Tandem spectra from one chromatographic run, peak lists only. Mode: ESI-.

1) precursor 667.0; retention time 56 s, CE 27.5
(503.0,100%)
(341.0,79%)
(504.1,66%)
(342.0,34%)
(424.8,18%)
(605.9,15%)
(604.8,12%)
(587.0,10%)
(425.9,10%)
(588.0,7%)
(323.1,7%)
(545.1,6%)
(546.1,5%)
(221.0,4%)
(324.3,3%)
(384.2,3%)
(647.9,3%)

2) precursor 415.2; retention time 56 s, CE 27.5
(179.0,100%)
(253.1,60%)
(161.0,26%)
(143.0,14%)
(235.1,12%)
(355.0,7%)
(130.9,6%)
(180.1,5%)
(262.3,4%)
(148.9,4%)
(341.0,3%)
(221.1,3%)
(280.9,3%)
(254.0,2%)
(125.0,2%)

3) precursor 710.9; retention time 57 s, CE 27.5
(665.3,100%)
(503.1,50%)
(587.0,50%)
(604.5,41%)
(545.3,40%)
(692.4,37%)
(276.1,32%)
(323.1,26%)
(292.9,25%)
(293.9,23%)
(579.0,9%)
(567.1,9%)
(650.4,6%)
(391.1,6%)

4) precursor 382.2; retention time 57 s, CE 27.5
(206.1,100%)
(250.1,36%)
(134.0,18%)
(266.1,15%)
(207.0,9%)
(364.1,8%)
(114.9,7%)
(251.0,3%)
(337.9,3%)
(267.1,3%)
(232.0,2%)

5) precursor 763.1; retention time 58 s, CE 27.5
(545.3,100%)
(341.0,87%)
(503.1,47%)
(745.3,42%)
(587.1,35%)
(323.1,27%)
(425.0,25%)
(665.0,20%)
(601.0,14%)
(383.0,12%)
(604.9,12%)
(221.0,11%)
(703.3,8%)
(346.0,6%)
(443.1,6%)
(666.4,5%)
(596.1,4%)
(268.4,4%)

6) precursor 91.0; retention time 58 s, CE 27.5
(90.9,100%)
(70.9,8%)
(59.0,7%)
(88.9,5%)

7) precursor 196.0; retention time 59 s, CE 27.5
(179.0,100%)
(152.0,61%)
(135.0,36%)
(78.8,27%)
(177.0,22%)
(134.1,9%)
(129.0,9%)
(154.0,8%)
(165.0,7%)
(153.0,5%)
(180.0,5%)
(88.9,4%)
(72.0,2%)

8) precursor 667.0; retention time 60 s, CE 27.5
(503.1,100%)
(340.9,62%)
(504.0,55%)
(342.1,20%)
(424.9,14%)
(485.1,13%)
(605.9,12%)
(383.1,12%)
(588.1,11%)
(604.9,10%)
(425.9,10%)
(442.9,9%)
(587.0,9%)
(323.1,9%)
(648.0,6%)
(546.1,5%)
(646.8,5%)
(486.0,5%)

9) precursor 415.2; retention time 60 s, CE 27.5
(179.0,100%)
(221.0,34%)
(341.1,12%)
(143.0,11%)
(281.0,11%)
(160.9,9%)
(235.2,8%)
(253.1,7%)
(323.0,6%)
(262.9,4%)
(130.9,3%)
(340.4,3%)
(311.1,2%)
(250.8,2%)

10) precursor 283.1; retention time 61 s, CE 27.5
(150.9,100%)
(151.9,5%)

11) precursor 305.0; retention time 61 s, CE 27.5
(110.9,100%)

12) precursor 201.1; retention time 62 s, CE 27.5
(156.0,100%)
(183.0,4%)

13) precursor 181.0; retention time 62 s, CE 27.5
(181.0,100%)
(137.9,76%)
(121.9,5%)
(139.0,4%)

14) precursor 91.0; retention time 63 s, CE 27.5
(91.0,100%)
(70.9,10%)
(58.9,7%)
(88.9,4%)

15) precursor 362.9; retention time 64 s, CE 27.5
(181.1,100%)

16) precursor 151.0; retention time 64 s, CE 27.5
(151.0,100%)
(99.9,12%)
(50.1,7%)
(106.9,1%)

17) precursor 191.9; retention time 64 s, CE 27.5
(148.0,100%)

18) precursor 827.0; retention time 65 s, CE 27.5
(323.1,100%)
(665.0,58%)
(587.1,35%)
(503.0,29%)
(749.1,24%)
(707.3,21%)
(545.3,13%)
(605.0,10%)
(766.9,9%)
(664.4,7%)
(443.1,4%)
(809.2,4%)
(341.0,3%)

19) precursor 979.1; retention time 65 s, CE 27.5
(827.0,100%)
(664.9,23%)
(323.1,10%)
(749.0,6%)
(766.9,6%)
(707.3,5%)
(587.0,5%)
(502.8,4%)

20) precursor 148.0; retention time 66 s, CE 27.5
(148.0,100%)
(100.0,37%)
(128.9,4%)
(120.1,3%)
(118.9,3%)
(129.9,2%)
(113.1,2%)

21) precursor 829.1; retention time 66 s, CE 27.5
(665.0,100%)
(666.0,49%)
(503.0,49%)
(604.8,28%)
(340.8,21%)
(587.0,20%)
(504.0,20%)
(323.0,15%)
(545.2,14%)
(749.1,13%)
(766.9,11%)
(546.1,9%)
(707.3,9%)
(605.8,9%)
(768.0,9%)
(588.2,8%)
(750.3,8%)
(708.4,7%)

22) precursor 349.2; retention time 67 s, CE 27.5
(259.1,100%)
(187.0,71%)
(260.2,6%)
(145.1,4%)
(289.2,4%)
(331.2,3%)
(229.1,2%)
(188.0,2%)
(301.1,2%)

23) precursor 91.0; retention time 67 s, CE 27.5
(90.9,100%)
(71.0,10%)
(59.0,8%)
(88.9,4%)

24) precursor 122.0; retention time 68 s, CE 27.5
(121.9,100%)
(77.9,7%)

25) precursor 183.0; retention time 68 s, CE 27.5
(164.9,100%)

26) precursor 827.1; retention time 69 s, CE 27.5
(665.1,100%)
(503.0,61%)
(749.0,37%)
(767.1,17%)
(586.9,15%)
(341.0,12%)
(442.9,11%)
(707.4,10%)
(485.2,7%)
(383.1,7%)
(545.2,4%)
(604.9,3%)
(766.5,3%)
(748.4,2%)

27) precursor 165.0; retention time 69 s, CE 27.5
(164.9,100%)
(137.0,73%)
(138.0,5%)
(121.0,3%)
(148.8,3%)
(109.0,2%)

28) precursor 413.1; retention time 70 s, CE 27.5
(161.0,100%)
(394.1,33%)
(323.1,25%)
(158.3,19%)
(395.2,14%)
(325.1,13%)
(353.1,10%)
(382.9,7%)
(336.1,6%)
(143.0,6%)
(340.9,6%)
(156.2,4%)
(189.1,4%)
(310.3,4%)
(190.2,3%)
(374.3,3%)
(368.1,3%)
(296.1,3%)

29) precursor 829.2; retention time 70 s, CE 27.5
(666.0,100%)
(665.0,91%)
(502.9,52%)
(504.1,42%)
(323.0,36%)
(750.1,34%)
(767.9,21%)
(588.1,20%)
(586.9,18%)
(749.0,16%)
(324.1,15%)
(766.9,12%)
(708.2,10%)
(340.8,10%)
(545.2,8%)
(707.2,8%)
(605.0,7%)
(442.8,7%)

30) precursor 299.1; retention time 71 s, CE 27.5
(166.9,100%)
(168.0,3%)

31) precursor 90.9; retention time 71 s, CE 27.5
(91.0,100%)
(70.8,10%)
(58.9,8%)
(89.0,5%)

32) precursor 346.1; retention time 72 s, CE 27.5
(211.0,100%)

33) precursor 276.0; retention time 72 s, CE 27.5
(185.9,100%)
(160.9,81%)
(101.0,48%)
(114.0,29%)
(216.0,10%)
(257.3,7%)
(156.1,6%)
(258.1,4%)
(231.1,4%)
(214.1,3%)
(143.1,3%)
(187.1,2%)

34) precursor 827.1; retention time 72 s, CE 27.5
(665.0,100%)
(503.0,59%)
(748.9,34%)
(767.1,18%)
(341.0,15%)
(707.2,15%)
(587.0,12%)
(604.8,9%)
(442.9,8%)
(545.2,7%)
(383.2,7%)
(485.1,5%)
(766.4,3%)

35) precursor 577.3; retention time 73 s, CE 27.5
(383.1,100%)
(397.2,45%)
(340.9,25%)
(179.0,24%)
(415.2,22%)
(221.0,21%)
(443.0,10%)
(384.1,9%)
(280.8,6%)
(262.9,5%)
(487.1,4%)
(222.2,4%)
(425.0,4%)
(180.0,4%)
(322.9,4%)
(398.3,3%)
(305.1,3%)
(407.3,3%)

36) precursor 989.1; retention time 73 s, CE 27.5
(827.1,100%)
(665.0,47%)
(323.1,30%)
(767.1,19%)
(749.2,18%)
(707.4,14%)
(911.1,13%)
(502.7,9%)
(869.2,9%)
(586.9,9%)
(605.0,6%)
(971.1,5%)
(666.3,4%)
(545.0,3%)
(663.4,3%)
(928.7,3%)
(664.3,3%)
(628.8,2%)

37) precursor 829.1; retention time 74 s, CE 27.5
(665.1,100%)
(666.1,52%)
(503.0,52%)
(504.1,20%)
(750.2,20%)
(767.0,18%)
(749.1,16%)
(341.0,12%)
(604.8,10%)
(587.0,9%)
(588.1,8%)
(768.2,7%)
(708.3,6%)
(605.9,5%)
(545.3,5%)
(485.1,5%)
(443.0,5%)
(383.2,4%)

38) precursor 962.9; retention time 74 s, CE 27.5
(827.0,100%)
(665.1,23%)
(767.2,17%)
(947.7,14%)
(940.1,12%)
(707.0,6%)
(519.0,5%)
(503.3,5%)
(749.1,4%)
(442.2,4%)
(812.5,3%)
(808.8,3%)
(341.2,3%)
(565.1,2%)
(827.7,2%)

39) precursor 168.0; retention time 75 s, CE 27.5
(123.8,100%)
(148.0,71%)
(168.1,3%)
(118.0,2%)

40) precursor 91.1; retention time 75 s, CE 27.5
(90.9,100%)
(70.9,9%)
(59.0,6%)
(88.9,5%)

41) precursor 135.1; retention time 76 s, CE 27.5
(135.0,100%)
(92.0,5%)
(90.9,3%)
(107.0,1%)

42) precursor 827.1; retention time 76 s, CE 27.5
(665.1,100%)
(749.1,76%)
(503.1,62%)
(485.2,33%)
(809.1,24%)
(587.1,20%)
(766.8,17%)
(545.3,17%)
(604.9,13%)
(383.2,13%)
(707.1,10%)
(341.1,10%)
(443.0,5%)
(586.5,3%)
(647.2,3%)
(323.1,2%)
(442.4,2%)
(791.1,2%)

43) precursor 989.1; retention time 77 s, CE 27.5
(827.0,100%)
(485.3,87%)
(665.0,57%)
(749.0,26%)
(604.9,24%)
(911.1,22%)
(707.3,9%)
(869.2,8%)
(383.2,8%)
(767.0,8%)
(929.1,5%)

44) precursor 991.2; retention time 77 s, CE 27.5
(828.1,100%)
(666.0,61%)
(485.2,39%)
(486.2,39%)
(664.9,37%)
(912.3,35%)
(827.1,28%)
(750.1,24%)
(911.6,16%)
(606.1,16%)
(930.1,12%)
(605.0,12%)
(870.3,10%)
(749.1,7%)
(768.1,7%)
(708.4,7%)
(767.4,5%)
(502.9,5%)

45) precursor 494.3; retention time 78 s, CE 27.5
(455.0,100%)
(161.0,63%)
(434.2,49%)
(464.0,27%)
(485.2,12%)
(476.2,11%)
(277.0,8%)
(323.0,7%)
(412.7,4%)
(472.4,3%)
(280.4,3%)
(464.7,2%)
(435.3,2%)
(347.4,2%)

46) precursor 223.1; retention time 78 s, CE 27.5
(206.0,100%)
(205.2,36%)

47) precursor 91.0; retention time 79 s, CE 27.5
(91.0,100%)
(71.0,8%)
(59.0,7%)
(88.9,4%)

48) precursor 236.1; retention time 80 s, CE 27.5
(192.0,100%)
(148.1,74%)
(191.3,23%)
(174.0,16%)
(220.1,8%)
(149.2,7%)
(193.0,6%)
(218.1,4%)

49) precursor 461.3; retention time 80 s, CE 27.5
(417.2,100%)
(418.2,18%)
(387.2,17%)
(431.1,7%)
(399.1,6%)
(413.3,6%)
(388.3,4%)
(425.3,3%)
(432.2,2%)
(400.3,2%)

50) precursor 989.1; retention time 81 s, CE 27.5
(827.0,100%)
(665.0,98%)
(749.1,36%)
(911.3,31%)
(605.1,24%)
(503.1,23%)
(545.2,14%)
(707.3,14%)
(767.2,11%)
(971.1,9%)
(929.1,7%)
(575.0,6%)
(869.2,6%)
(485.2,6%)
(910.7,6%)
(647.2,5%)
(341.1,4%)
(586.9,4%)

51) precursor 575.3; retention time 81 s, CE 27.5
(536.1,100%)
(545.2,49%)
(494.1,42%)
(515.3,35%)
(557.5,8%)
(383.1,7%)
(530.3,7%)
(542.1,6%)
(495.1,6%)
(427.1,5%)
(564.9,5%)
(531.1,4%)
(287.7,3%)
(238.1,3%)
(376.0,3%)
(497.9,3%)
(222.1,3%)
(324.1,3%)

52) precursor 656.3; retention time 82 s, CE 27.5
(617.2,100%)
(575.2,88%)
(596.2,58%)
(626.0,45%)
(626.7,16%)
(545.1,13%)
(618.0,8%)
(515.3,7%)
(638.3,6%)
(596.8,5%)
(479.3,4%)
(631.1,3%)
(580.8,3%)
(632.4,3%)

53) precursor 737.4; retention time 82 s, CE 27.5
(656.2,100%)
(698.2,81%)
(707.1,54%)
(677.3,49%)
(617.3,11%)
(575.1,10%)
(596.3,10%)
(657.3,6%)
(707.8,5%)
(626.1,4%)
(719.3,4%)
(658.8,3%)
(639.4,3%)
(605.0,2%)

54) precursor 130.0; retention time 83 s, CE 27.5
(130.2,100%)

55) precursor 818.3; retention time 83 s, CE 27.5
(737.2,100%)
(779.2,68%)
(758.2,63%)
(788.2,48%)
(656.1,28%)
(677.4,25%)
(698.1,17%)
(707.2,13%)
(617.3,12%)
(626.0,5%)
(738.1,2%)

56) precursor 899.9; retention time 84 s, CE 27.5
(818.3,100%)
(860.3,89%)
(839.5,70%)
(737.4,48%)
(869.3,47%)
(779.4,19%)
(758.3,16%)
(788.3,12%)
(698.2,6%)
(758.9,6%)
(707.3,6%)
(647.2,5%)
(827.1,3%)
(870.2,3%)
(819.2,2%)
(881.5,2%)
(820.5,2%)
(485.2,2%)

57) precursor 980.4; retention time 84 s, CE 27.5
(899.3,100%)
(941.3,65%)
(818.2,47%)
(950.1,37%)
(920.3,36%)
(860.3,26%)
(839.3,22%)
(869.3,16%)
(818.8,10%)
(779.5,9%)
(728.4,7%)
(485.1,5%)
(665.0,4%)
(827.0,3%)
(809.2,3%)
(788.1,3%)
(901.6,2%)
(900.8,2%)

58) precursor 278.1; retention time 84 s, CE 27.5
(188.0,100%)
(230.0,47%)
(116.0,14%)
(218.1,13%)
(260.1,11%)
(160.9,10%)
(101.0,7%)
(158.1,6%)
(200.1,3%)

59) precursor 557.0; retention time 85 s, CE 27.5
(278.0,100%)
(188.1,13%)
(230.2,4%)

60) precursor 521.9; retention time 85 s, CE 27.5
(278.1,100%)
(188.0,13%)
(230.2,4%)

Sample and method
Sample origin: Rattus norvegicus
Instrument: Thermo Q Exactive Orbitrap
Method: negative mode, reversed phase C18-PFP
Material: brain tissue
This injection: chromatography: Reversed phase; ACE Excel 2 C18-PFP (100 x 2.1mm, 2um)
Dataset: Cocaine administration and withdrawal
